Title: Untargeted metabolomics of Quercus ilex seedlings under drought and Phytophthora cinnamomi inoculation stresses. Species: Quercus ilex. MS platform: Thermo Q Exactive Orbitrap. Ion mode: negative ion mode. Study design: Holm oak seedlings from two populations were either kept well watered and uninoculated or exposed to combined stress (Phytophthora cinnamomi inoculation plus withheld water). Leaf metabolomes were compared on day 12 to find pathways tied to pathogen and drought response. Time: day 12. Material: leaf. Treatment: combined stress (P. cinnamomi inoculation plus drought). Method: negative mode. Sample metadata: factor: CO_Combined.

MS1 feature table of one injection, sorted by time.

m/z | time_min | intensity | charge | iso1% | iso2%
431.0251 | 5.52 | 7.1e5 | 1 | 25 | -
377.1811 | 5.52 | 2.6e6 | 1 | 21 | -
627.2287 | 5.52 | 2.2e6 | 1 | 30 | -
501.0285 | 5.52 | 2.0e6 | 1 | 24 | -
605.2057 | 5.52 | 1.2e6 | 1 | 29 | -
660.2079 | 5.52 | 8.2e5 | 1 | 45 | -
403.1967 | 5.52 | 8.2e5 | 1 | 27 | -
537.2181 | 5.53 | 5.8e6 | 1 | 26 | 5
581.2232 | 5.53 | 4.9e6 | 1 | 30 | 6
173.0817 | 5.53 | 3.0e6 | 1 | 10 | -
781.2705 | 5.53 | 1.4e6 | - | - | -
843.2864 | 5.53 | 1.5e6 | 1 | 55 | 15
541.2073 | 5.53 | 1.3e6 | - | - | -
403.1605 | 5.53 | 1.1e6 | 1 | 23 | -
175.0973 | 5.53 | 1.0e6 | - | - | -
569.2641 | 5.54 | 8.8e5 | 1 | 32 | -
377.1608 | 5.54 | 7.0e5 | 1 | 29 | -
503.1404 | 5.54 | 8.1e6 | 1 | 24 | 7
487.3053 | 5.54 | 5.1e6 | 1 | 27 | 33
617.1328 | 5.54 | 3.2e6 | 1 | 25 | 5
514.3238 | 5.54 | 1.8e6 | 1 | 36 | -
583.2798 | 5.54 | 1.7e6 | 1 | 36 | 9
171.0661 | 5.54 | 1.3e6 | 1 | 9 | -
537.1971 | 5.54 | 1.2e6 | 1 | 35 | -
431.1917 | 5.54 | 1.0e6 | 1 | 20 | -
549.3055 | 5.54 | 7.1e5 | 1 | 33 | -
563.3113 | 5.54 | 7.0e5 | 1 | 34 | -
443.1322 | 5.55 | 6.7e5 | - | - | -
565.3211 | 5.55 | 6.3e6 | 1 | 32 | 6
459.1481 | 5.55 | 4.6e6 | 1 | 21 | -
385.1499 | 5.55 | 1.6e6 | 1 | 28 | -
279.1235 | 5.55 | 1.3e6 | 1 | 18 | -
499.1429 | 5.55 | 1.1e6 | 1 | 21 | 20
113.5560 | 5.55 | 7.6e5 | - | - | -
463.0854 | 5.56 | 2.6e6 | 1 | 22 | -
445.1694 | 5.56 | 1.2e6 | 1 | 24 | -
597.2183 | 5.56 | 1.1e6 | 1 | 31 | -
671.2545 | 5.56 | 9.7e5 | 1 | 36 | -
505.1922 | 5.56 | 7.5e5 | 1 | 23 | -
577.1898 | 5.56 | 6.3e6 | 1 | 26 | 5
515.1895 | 5.56 | 2.7e6 | 1 | 25 | 34
563.1951 | 5.56 | 1.4e6 | 1 | 30 | -
152.9779 | 5.56 | 1.1e6 | - | - | -
113.5551 | 5.56 | 1.0e6 | - | - | -
112.4193 | 5.56 | 9.9e5 | - | - | -
645.1773 | 5.56 | 9.6e5 | 1 | 28 | -
582.4228 | 5.56 | 7.6e5 | - | - | -
495.2080 | 5.57 | 6.0e6 | 1 | 24 | 6
447.1869 | 5.57 | 2.9e6 | 1 | 21 | -
417.1763 | 5.57 | 1.8e6 | 1 | 23 | -
515.1734 | 5.57 | 1.3e6 | 1 | 26 | -
531.1693 | 5.57 | 1.0e6 | 1 | 22 | -
479.2133 | 5.57 | 9.4e5 | - | - | -
661.1920 | 5.57 | 9.1e5 | 1 | 33 | 17
603.2286 | 5.57 | 8.5e5 | 1 | 37 | -
477.1974 | 5.58 | 2.3e6 | 1 | 21 | -
166.9935 | 5.58 | 1.8e6 | - | - | -
154.9734 | 5.58 | 1.4e6 | - | - | -
384.9346 | 5.58 | 7.7e5 | - | - | -
559.2178 | 5.58 | 1.9e6 | 1 | 38 | 8
565.2285 | 5.58 | 9.4e5 | 1 | 34 | -
611.2336 | 5.58 | 7.8e5 | 1 | 36 | -
465.1974 | 5.58 | 7.4e5 | 1 | 20 | -
553.1742 | 5.58 | 7.1e5 | 1 | 27 | -
485.1879 | 5.59 | 2.1e6 | 1 | 25 | -
507.1687 | 5.60 | 5.1e6 | 1 | 20 | 4
491.1532 | 5.60 | 1.8e6 | 1 | 18 | -
551.2128 | 5.60 | 1.7e6 | 1 | 31 | -
429.1526 | 5.60 | 1.3e6 | 1 | 20 | 32
539.1740 | 5.60 | 1.1e6 | 1 | 28 | -
307.1394 | 5.60 | 1.1e6 | 1 | 16 | -
337.1265 | 5.60 | 9.1e5 | 1 | 18 | -
417.1399 | 5.60 | 8.5e5 | 1 | 21 | -
393.1761 | 5.61 | 2.5e6 | 1 | 17 | -
259.1103 | 5.61 | 1.6e6 | 1 | 12 | 33
471.1866 | 5.61 | 1.6e6 | 1 | 32 | -
368.0558 | 5.61 | 1.2e6 | 1 | 19 | -
541.2073 | 5.61 | 1.0e6 | - | - | -
112.4202 | 5.61 | 8.3e5 | - | - | -
179.1075 | 5.61 | 7.7e5 | - | - | -
377.1601 | 5.62 | 1.5e6 | 1 | 20 | -
607.2599 | 5.62 | 6.6e5 | 1 | 33 | -
521.1657 | 5.62 | 1.4e6 | 1 | 25 | -
535.2176 | 5.62 | 1.2e6 | 1 | 25 | -
242.9431 | 5.62 | 1.2e6 | - | - | -
523.1813 | 5.63 | 1.1e6 | 1 | 24 | -
507.2075 | 5.63 | 8.1e5 | 1 | 23 | -
423.1657 | 5.64 | 2.8e6 | 1 | 28 | -
575.2135 | 5.64 | 7.6e5 | 1 | 28 | -
569.1868 | 5.64 | 2.8e6 | 1 | 32 | 9
489.1605 | 5.65 | 1.6e6 | 1 | 24 | -
451.1030 | 5.65 | 1.4e6 | 1 | 27 | -
539.2341 | 5.65 | 1.1e6 | 1 | 29 | -
375.1655 | 5.65 | 2.9e6 | 1 | 20 | -
747.2710 | 5.65 | 1.8e6 | 1 | 43 | 11
551.1766 | 5.65 | 1.2e6 | 1 | 27 | -
443.1539 | 5.65 | 8.3e5 | 1 | 21 | -
113.5563 | 5.65 | 7.2e5 | - | - | -
567.2076 | 5.66 | 9.9e5 | 1 | 31 | -
601.2286 | 5.66 | 9.7e5 | 1 | 42 | -
499.1795 | 5.67 | 5.1e6 | 1 | 24 | -
597.2182 | 5.67 | 2.6e6 | 1 | 32 | 7
449.2025 | 5.67 | 7.2e5 | 1 | 28 | -
531.0749 | 5.68 | 1.9e6 | 1 | 24 | -
509.1633 | 5.68 | 1.2e6 | 1 | 25 | -
561.0650 | 5.68 | 1.1e6 | - | - | -
427.1218 | 5.68 | 9.5e5 | 1 | 22 | -
539.1531 | 5.68 | 8.5e5 | 1 | 23 | -
473.1273 | 5.68 | 8.3e5 | - | - | -
551.2128 | 5.68 | 6.1e6 | 1 | 29 | 10
555.2230 | 5.68 | 4.7e6 | 1 | 33 | -
431.0590 | 5.68 | 2.9e6 | 1 | 17 | -
577.0806 | 5.68 | 2.2e6 | 1 | 28 | -
505.2073 | 5.68 | 2.2e6 | 1 | 25 | -
365.1811 | 5.68 | 2.0e6 | 1 | 21 | -
317.0662 | 5.68 | 1.8e6 | 1 | 20 | -
577.2106 | 5.68 | 1.7e6 | 1 | 25 | -
361.0925 | 5.68 | 1.5e6 | 1 | 19 | -
619.2003 | 5.68 | 1.3e6 | 1 | 35 | 16
525.1969 | 5.68 | 1.2e6 | 1 | 27 | -
575.1961 | 5.68 | 1.0e6 | 1 | 33 | -
112.4195 | 5.68 | 7.4e5 | - | - | -
161.0605 | 5.68 | 6.5e5 | - | - | -
165.0918 | 5.69 | 1.5e6 | - | - | -
403.1604 | 5.69 | 1.4e6 | 1 | 20 | -
521.1656 | 5.69 | 9.4e5 | 1 | 26 | -
393.1557 | 5.70 | 6.9e5 | - | - | -
619.2388 | 5.71 | 1.1e6 | 1 | 36 | -
593.2077 | 5.71 | 9.3e5 | - | - | -
401.0484 | 5.72 | 4.5e6 | 1 | 18 | -
573.2334 | 5.72 | 3.0e6 | 1 | 32 | -
895.1201 | 5.72 | 2.6e6 | 1 | 44 | 13
515.0435 | 5.72 | 2.1e6 | 1 | 26 | -
713.0963 | 5.72 | 1.0e6 | 1 | 31 | -
345.1185 | 5.72 | 9.4e5 | 1 | 17 | -
599.1035 | 5.72 | 5.6e6 | 1 | 27 | 7
499.2032 | 5.72 | 2.0e6 | 1 | 24 | -
393.1763 | 5.72 | 1.8e6 | 1 | 21 | -
517.1917 | 5.72 | 1.2e6 | 1 | 28 | -
113.5549 | 5.72 | 7.3e5 | - | - | -
249.0799 | 5.73 | 2.5e6 | 1 | 11 | -
565.1919 | 5.73 | 1.9e6 | 1 | 29 | 23
345.0974 | 5.73 | 1.3e6 | 1 | 18 | -
381.1315 | 5.73 | 8.5e5 | 1 | 19 | 34
811.2807 | 5.73 | 8.2e5 | 1 | 48 | -
529.1911 | 5.73 | 7.4e5 | 1 | 31 | -
459.1484 | 5.74 | 5.4e6 | 1 | 22 | -
911.1515 | 5.74 | 1.3e6 | 1 | 48 | 15
557.2235 | 5.74 | 9.6e5 | 1 | 34 | -
443.1319 | 5.74 | 9.3e5 | - | - | -
183.1023 | 5.74 | 7.2e5 | - | - | -
629.1141 | 5.74 | 7.4e5 | 1 | 37 | -
499.0646 | 5.74 | 7.2e5 | 1 | 23 | -
433.1709 | 5.74 | 7.1e5 | 1 | 23 | -
749.0623 | 5.75 | 7.4e5 | 1 | 37 | -
577.0805 | 5.75 | 6.1e6 | 1 | 26 | 7
531.0749 | 5.75 | 4.1e6 | 1 | 25 | -
375.1655 | 5.75 | 4.0e6 | 1 | 21 | -
765.0937 | 5.75 | 2.1e6 | 1 | 33 | 12
455.1767 | 5.75 | 8.7e5 | 1 | 26 | -
927.1832 | 5.75 | 7.4e5 | 1 | 53 | 23
298.9829 | 5.76 | 3.6e6 | 1 | 9 | 7
461.0722 | 5.76 | 2.9e6 | 1 | 23 | -
561.0646 | 5.76 | 2.7e6 | 1 | 26 | 7
316.9934 | 5.76 | 1.8e6 | 1 | 15 | -
331.0091 | 5.76 | 1.5e6 | 1 | 17 | -
483.1867 | 5.76 | 1.1e6 | 1 | 26 | 17
651.2480 | 5.76 | 7.5e5 | 1 | 31 | -
113.5556 | 5.76 | 7.0e5 | - | - | -
368.9858 | 5.76 | 1.0e6 | 1 | 19 | -
603.0046 | 5.76 | 7.4e5 | 1 | 26 | -
521.1657 | 5.76 | 7.1e5 | 1 | 25 | 35
477.1973 | 5.77 | 4.5e6 | 1 | 26 | -
433.2074 | 5.77 | 3.7e6 | 1 | 22 | -
481.1138 | 5.77 | 9.8e5 | 1 | 34 | -
645.2548 | 5.77 | 9.4e5 | 1 | 33 | -
501.1950 | 5.78 | 2.5e6 | 1 | 26 | -
537.1973 | 5.79 | 4.5e6 | 1 | 31 | -
501.1614 | 5.79 | 1.4e6 | 1 | 24 | -
623.2185 | 5.79 | 1.4e6 | 1 | 30 | -
575.1928 | 5.79 | 8.7e5 | - | - | -
713.2656 | 5.79 | 8.7e5 | 1 | 33 | -
555.2070 | 5.79 | 7.0e5 | 1 | 32 | -
637.1898 | 5.79 | 6.8e5 | 1 | 34 | -
653.2057 | 5.79 | 2.5e6 | 1 | 31 | -
607.2003 | 5.79 | 9.2e5 | 1 | 37 | -
605.1846 | 5.79 | 8.5e5 | 1 | 37 | -
585.2175 | 5.79 | 7.3e5 | 1 | 27 | -
629.2194 | 5.80 | 4.4e6 | 1 | 32 | 47
549.1007 | 5.80 | 2.4e6 | 1 | 25 | 7
285.0613 | 5.80 | 9.8e5 | - | - | -
435.1082 | 5.80 | 3.9e6 | 1 | 26 | 5
549.1220 | 5.80 | 3.8e6 | 1 | 25 | 7
317.0662 | 5.80 | 2.3e6 | 1 | 19 | -
431.0591 | 5.80 | 1.1e6 | 1 | 22 | -
503.1170 | 5.80 | 6.6e5 | 1 | 26 | -
563.2338 | 5.81 | 3.6e6 | 1 | 28 | -
493.0986 | 5.81 | 3.1e6 | 1 | 24 | -
361.1501 | 5.81 | 1.3e6 | 1 | 15 | -
513.1602 | 5.81 | 1.1e6 | 1 | 24 | -
590.2320 | 5.81 | 1.1e6 | - | - | -
112.4184 | 5.81 | 8.4e5 | - | - | -
113.5566 | 5.81 | 8.1e5 | - | - | -
315.0869 | 5.81 | 7.1e5 | 1 | 23 | -
589.2288 | 5.82 | 3.0e6 | - | - | -
595.2600 | 5.82 | 1.6e6 | 1 | 26 | -
599.1036 | 5.82 | 9.2e5 | - | - | -
355.1030 | 5.82 | 7.2e5 | 1 | 22 | -
255.0872 | 5.83 | 1.8e6 | 1 | 15 | -
391.1606 | 5.83 | 4.8e6 | 1 | 19 | 3
523.2388 | 5.83 | 1.0e6 | 1 | 25 | -
621.2367 | 5.83 | 8.1e5 | 1 | 28 | -
539.2340 | 5.84 | 1.8e6 | 1 | 28 | -
671.2549 | 5.84 | 1.5e6 | 1 | 34 | 8
381.1317 | 5.84 | 6.6e5 | - | - | -
625.2134 | 5.84 | 7.2e6 | 1 | 33 | 9
459.1481 | 5.84 | 4.8e6 | - | - | -
693.2004 | 5.84 | 3.5e6 | 1 | 30 | 9
601.2287 | 5.84 | 1.6e6 | 1 | 33 | 8
677.1841 | 5.84 | 1.4e6 | 1 | 42 | -
331.1393 | 5.84 | 9.5e5 | - | - | -
417.1539 | 5.84 | 9.4e5 | 1 | 25 | -
447.1868 | 5.84 | 7.5e5 | 1 | 28 | -
615.1847 | 5.85 | 1.2e6 | 1 | 35 | 35
489.1620 | 5.85 | 1.1e6 | 1 | 21 | -
647.1951 | 5.85 | 9.0e5 | 1 | 35 | -
461.1063 | 5.85 | 7.4e5 | 1 | 23 | -
130.9440 | 5.85 | 3.3e6 | - | - | -
523.1637 | 5.85 | 2.6e6 | 1 | 25 | 11
631.2400 | 5.85 | 2.0e6 | 1 | 36 | -
547.2006 | 5.85 | 9.7e5 | 1 | 26 | 53
637.2111 | 5.85 | 8.0e5 | 1 | 31 | 71
112.4195 | 5.85 | 7.2e5 | - | - | -
455.1767 | 5.86 | 5.3e6 | 1 | 23 | 4
593.2081 | 5.86 | 3.4e6 | 1 | 28 | 15
413.1427 | 5.86 | 2.4e6 | 1 | 17 | -
569.2230 | 5.86 | 1.7e6 | 1 | 31 | -
443.1319 | 5.86 | 1.6e6 | 1 | 20 | -
661.1956 | 5.86 | 1.2e6 | 1 | 35 | -
507.1865 | 5.86 | 1.2e6 | 1 | 21 | -
405.1761 | 5.86 | 7.9e6 | 1 | 19 | 3
241.1555 | 5.87 | 6.9e6 | 1 | 13 | -
137.0241 | 5.87 | 6.5e6 | - | - | -
467.1666 | 5.87 | 6.4e6 | 1 | 22 | 5
359.1344 | 5.87 | 1.1e6 | 1 | 19 | -
561.1949 | 5.87 | 1.1e6 | 1 | 30 | -
577.2110 | 5.87 | 6.6e6 | 1 | 26 | -
131.0711 | 5.87 | 2.6e6 | - | - | -
173.0816 | 5.87 | 2.1e6 | 1 | 8 | -
463.2177 | 5.87 | 1.2e6 | 1 | 24 | -
499.1983 | 5.87 | 9.1e5 | 1 | 25 | -
137.0242 | 5.88 | 7.9e6 | 1 | 8 | -
855.3651 | 5.88 | 1.0e6 | 1 | 37 | -
527.2338 | 5.88 | 8.7e5 | 1 | 26 | -
511.2401 | 5.89 | 1.7e6 | 1 | 26 | -
555.2075 | 5.89 | 5.4e6 | 1 | 27 | 6
641.1534 | 5.89 | 2.3e6 | 1 | 35 | 15
647.2339 | 5.89 | 1.4e6 | 1 | 47 | -
461.2023 | 5.89 | 9.9e5 | 1 | 25 | -
629.1140 | 5.90 | 6.6e6 | 1 | 32 | 7
1019.4121 | 5.90 | 4.2e6 | 1 | 51 | 18
611.2549 | 5.90 | 3.4e6 | 1 | 28 | 7
627.1381 | 5.90 | 1.9e6 | 1 | 41 | -
743.1071 | 5.90 | 1.2e6 | 1 | 31 | -
373.1286 | 5.90 | 9.3e5 | 1 | 24 | -
393.1763 | 5.90 | 8.2e5 | - | - | -
113.5552 | 5.90 | 8.2e5 | - | - | -
112.4196 | 5.90 | 7.8e5 | - | - | -
567.2650 | 5.90 | 6.3e6 | 1 | 27 | 7
572.1978 | 5.90 | 2.8e6 | 1 | 30 | -
645.1772 | 5.90 | 1.3e6 | 1 | 36 | -
629.1594 | 5.90 | 1.1e6 | 1 | 30 | -
621.1844 | 5.90 | 9.9e5 | 1 | 35 | -
639.1601 | 5.90 | 7.1e5 | 1 | 32 | -
695.5066 | 5.91 | 1.0e6 | 1 | 34 | -
959.4118 | 5.91 | 8.7e5 | 1 | 50 | 23
621.0854 | 5.92 | 1.2e6 | 1 | 31 | -
713.0961 | 5.92 | 3.5e6 | 1 | 37 | 10
697.0793 | 5.92 | 1.1e6 | 1 | 41 | -
635.0803 | 5.92 | 1.0e6 | 1 | 35 | 30
597.0881 | 5.92 | 9.0e5 | 1 | 41 | -
501.0646 | 5.92 | 8.1e5 | 1 | 25 | -
593.2079 | 5.93 | 4.1e6 | 1 | 28 | 8
517.1895 | 5.93 | 3.3e6 | 1 | 24 | -
391.1606 | 5.93 | 2.3e6 | 1 | 20 | -
661.1948 | 5.93 | 1.3e6 | 1 | 26 | -
547.0699 | 5.93 | 1.3e6 | 1 | 25 | -
569.1612 | 5.93 | 8.8e5 | - | - | -
585.1772 | 5.93 | 7.1e5 | - | - | -
136.9912 | 5.93 | 6.6e5 | - | - | -
563.1947 | 5.93 | 6.5e5 | - | - | -
372.2498 | 5.93 | 2.6e6 | 1 | 19 | -
440.2373 | 5.93 | 2.6e6 | 1 | 22 | -
567.2078 | 5.93 | 1.5e6 | 1 | 33 | -
375.1655 | 5.93 | 8.7e5 | 1 | 21 | -
283.1547 | 5.94 | 2.7e6 | 1 | 18 | -
603.2441 | 5.94 | 4.1e6 | 1 | 38 | 9
589.2284 | 5.94 | 2.8e6 | 1 | 30 | -
361.1500 | 5.94 | 2.1e6 | - | - | -
525.1605 | 5.94 | 1.1e6 | 1 | 33 | -
649.2496 | 5.94 | 7.7e5 | 1 | 41 | -
239.1650 | 5.94 | 7.4e5 | - | - | -
593.1483 | 5.94 | 6.5e5 | 1 | 28 | -
601.2285 | 5.95 | 1.0e6 | 1 | 35 | -
467.1764 | 5.95 | 2.9e6 | 1 | 17 | 6
113.9887 | 5.96 | 7.9e6 | - | - | -
597.2756 | 5.96 | 2.1e6 | 1 | 30 | -
625.2132 | 5.96 | 1.4e6 | 1 | 35 | -
377.1812 | 5.96 | 3.9e6 | 1 | 22 | 3
445.1687 | 5.96 | 1.5e6 | 1 | 22 | -
419.1342 | 5.96 | 1.3e6 | 1 | 22 | -
347.1705 | 5.96 | 8.4e5 | 1 | 17 | -
553.2284 | 5.96 | 6.9e5 | - | - | -
533.1268 | 5.97 | 1.3e6 | 1 | 27 | -
473.1296 | 5.98 | 2.4e6 | 1 | 23 | -
473.1644 | 5.98 | 1.1e6 | - | - | -
511.2389 | 5.99 | 4.9e6 | 1 | 26 | 6
173.0817 | 5.99 | 9.8e5 | - | - | -
583.1660 | 5.99 | 8.3e5 | 1 | 29 | -
497.2238 | 5.99 | 6.9e5 | - | - | -
417.1398 | 5.99 | 1.7e6 | 1 | 22 | -
525.2181 | 5.99 | 1.7e6 | 1 | 25 | -
423.2960 | 5.99 | 1.0e6 | 1 | 23 | -
435.1080 | 6.00 | 4.5e6 | 1 | 26 | 5
549.1008 | 6.00 | 2.5e6 | 1 | 29 | 7
579.2266 | 6.00 | 1.8e6 | - | - | -
591.1503 | 6.00 | 1.2e6 | 1 | 40 | -
471.1859 | 6.00 | 9.6e5 | 1 | 25 | -
579.1115 | 6.00 | 7.9e5 | 1 | 34 | -
403.1604 | 6.01 | 1.8e6 | 1 | 20 | -
523.2387 | 6.01 | 1.6e6 | 1 | 27 | -
465.1185 | 6.01 | 1.1e6 | 1 | 24 | -
537.2180 | 6.01 | 9.9e5 | 1 | 29 | -
585.1774 | 6.01 | 8.9e5 | 1 | 20 | -
555.2239 | 6.01 | 8.1e5 | 1 | 43 | -
569.1611 | 6.01 | 7.4e5 | - | - | -
517.1896 | 6.01 | 3.7e6 | 1 | 24 | -
431.1917 | 6.01 | 2.9e6 | 1 | 24 | -
547.1790 | 6.01 | 1.9e6 | 1 | 26 | -
563.1927 | 6.01 | 7.0e5 | 1 | 32 | -
130.9440 | 6.02 | 3.4e6 | - | - | -
355.1030 | 6.02 | 8.1e5 | - | - | -
587.1583 | 6.02 | 7.6e5 | 1 | 30 | -
547.2388 | 6.02 | 5.0e6 | 1 | 26 | 7
499.1795 | 6.02 | 3.0e6 | 1 | 23 | -
519.1710 | 6.02 | 2.8e6 | 1 | 24 | 30
615.2259 | 6.02 | 2.3e6 | 1 | 25 | -
503.1400 | 6.02 | 1.8e6 | 1 | 21 | -
113.9887 | 6.03 | 7.9e6 | - | - | -
423.1505 | 6.03 | 6.0e6 | 1 | 18 | 5
423.1784 | 6.03 | 1.1e6 | 1 | 20 | 33
447.1868 | 6.03 | 4.0e6 | 1 | 23 | -
485.1790 | 6.03 | 1.4e6 | 1 | 20 | 14
113.5558 | 6.03 | 7.8e5 | - | - | -
447.0928 | 6.04 | 4.0e6 | 1 | 23 | 4
503.1768 | 6.04 | 1.5e6 | - | - | -
435.1869 | 6.04 | 1.0e6 | - | - | -
515.1748 | 6.04 | 7.6e5 | 1 | 27 | -
621.1946 | 6.04 | 6.6e5 | 1 | 34 | -
637.2108 | 6.05 | 2.8e6 | 1 | 31 | 9
665.0905 | 6.05 | 1.3e6 | 1 | 30 | 32
375.1655 | 6.05 | 1.1e6 | 1 | 24 | -
591.2052 | 6.05 | 9.9e5 | 1 | 26 | -
511.1445 | 6.05 | 8.1e5 | - | - | -
743.1070 | 6.05 | 7.2e6 | 1 | 35 | 9
696.3635 | 6.05 | 3.6e6 | 1 | 50 | 13
662.3893 | 6.05 | 2.5e6 | 1 | 35 | 10
627.4080 | 6.05 | 2.4e6 | 1 | 36 | 8
651.0960 | 6.05 | 1.9e6 | 1 | 33 | -
727.0908 | 6.05 | 1.5e6 | 1 | 37 | 12
682.3478 | 6.05 | 1.3e6 | 1 | 48 | 16
676.3950 | 6.05 | 9.8e5 | 1 | 39 | -
627.0984 | 6.05 | 7.7e5 | 1 | 37 | -
635.2526 | 6.05 | 7.7e5 | 1 | 38 | -
564.4101 | 6.05 | 6.6e5 | 1 | 47 | -
214.1446 | 6.06 | 2.3e6 | 1 | 13 | -
643.1298 | 6.06 | 1.0e6 | - | - | -
393.1762 | 6.06 | 9.3e5 | 1 | 17 | -
537.2545 | 6.07 | 2.4e6 | 1 | 28 | 7
541.1741 | 6.07 | 7.7e5 | 1 | 30 | -
415.1969 | 6.07 | 3.0e6 | 1 | 23 | 5
635.1950 | 6.09 | 3.9e6 | 1 | 31 | -
445.1687 | 6.09 | 1.8e6 | 1 | 19 | -
813.2968 | 6.09 | 1.5e6 | 1 | 39 | 17
405.1551 | 6.09 | 9.6e5 | 1 | 31 | -
212.9106 | 6.09 | 8.2e5 | - | - | -
649.2498 | 6.09 | 1.3e6 | 1 | 37 | 10
495.2079 | 6.09 | 9.4e5 | 1 | 24 | -
113.5544 | 6.09 | 6.7e5 | - | - | -
447.0564 | 6.10 | 2.0e6 | 1 | 25 | -
603.2444 | 6.10 | 1.7e6 | 1 | 37 | -
549.1220 | 6.10 | 1.5e6 | 1 | 25 | -
481.1347 | 6.10 | 1.3e6 | 1 | 31 | -
435.1292 | 6.10 | 1.3e6 | 1 | 25 | -
525.1603 | 6.10 | 1.1e6 | 1 | 34 | -
441.1972 | 6.10 | 1.1e6 | 1 | 24 | -
567.2075 | 6.10 | 8.4e5 | 1 | 29 | -
465.1186 | 6.10 | 1.4e6 | 1 | 27 | -
579.1115 | 6.10 | 6.8e5 | 1 | 35 | -
361.1500 | 6.11 | 9.2e5 | - | - | -
